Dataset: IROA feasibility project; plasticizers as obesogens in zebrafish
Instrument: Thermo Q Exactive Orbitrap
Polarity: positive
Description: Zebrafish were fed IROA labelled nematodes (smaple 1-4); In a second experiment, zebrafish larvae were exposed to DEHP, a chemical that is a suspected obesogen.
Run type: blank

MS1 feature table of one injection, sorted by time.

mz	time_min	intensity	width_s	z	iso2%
289.177	11.91	2.5e4	4	-	-
297.241	11.91	1.6e4	3	-	-
73.532	11.91	5.0e4	8	-	-
309.169	11.91	3.5e4	3	-	-
113.059	11.91	2.4e4	12	-	-
487.322	11.92	4.9e4	5	1	-
279.157	11.92	2.3e4	40	-	-
171.138	11.93	1.2e5	4	1	-
186.185	11.93	5.6e4	3	-	-
89.507	11.94	1.1e5	9	-	-
465.340	11.94	6.3e4	5	1	-
299.200	11.94	1.6e4	2	-	-
265.178	11.94	3.5e4	3	-	-
211.132	11.97	1.6e4	4	-	-
157.122	11.97	1.1e5	3	1	-
139.111	11.98	7.8e4	3	1	-
169.159	11.99	7.8e4	3	1	-
99.557	11.99	1.5e4	30	-	-
82.022	11.99	1.0e5	3	-	-
212.201	11.99	2.3e4	3	-	-
167.107	12.00	2.8e4	3	-	-
229.179	12.01	2.9e4	2	-	-
83.517	12.01	4.0e4	5	-	-
216.095	12.01	2.6e4	3	-	-
213.148	12.01	2.3e4	6	-	-
173.078	12.01	1.7e4	12	-	-
193.591	12.02	2.1e4	2	-	-
225.148	12.02	2.1e4	3	-	-
255.158	12.02	6.3e4	3	1	-
293.174	12.02	5.5e4	3	1	-
235.130	12.02	4.2e4	3	-	-
230.174	12.02	2.0e4	3	-	-
82.022	12.03	1.0e5	2	-	-
259.189	12.03	4.3e4	2	-	-
241.180	12.03	1.6e4	3	-	-
367.332	12.04	7.9e4	3	1	-
389.313	12.04	4.2e4	3	1	-
302.269	12.04	2.0e4	3	-	-
151.005	12.05	2.1e4	34	-	-
102.007	12.06	6.3e4	4	-	-
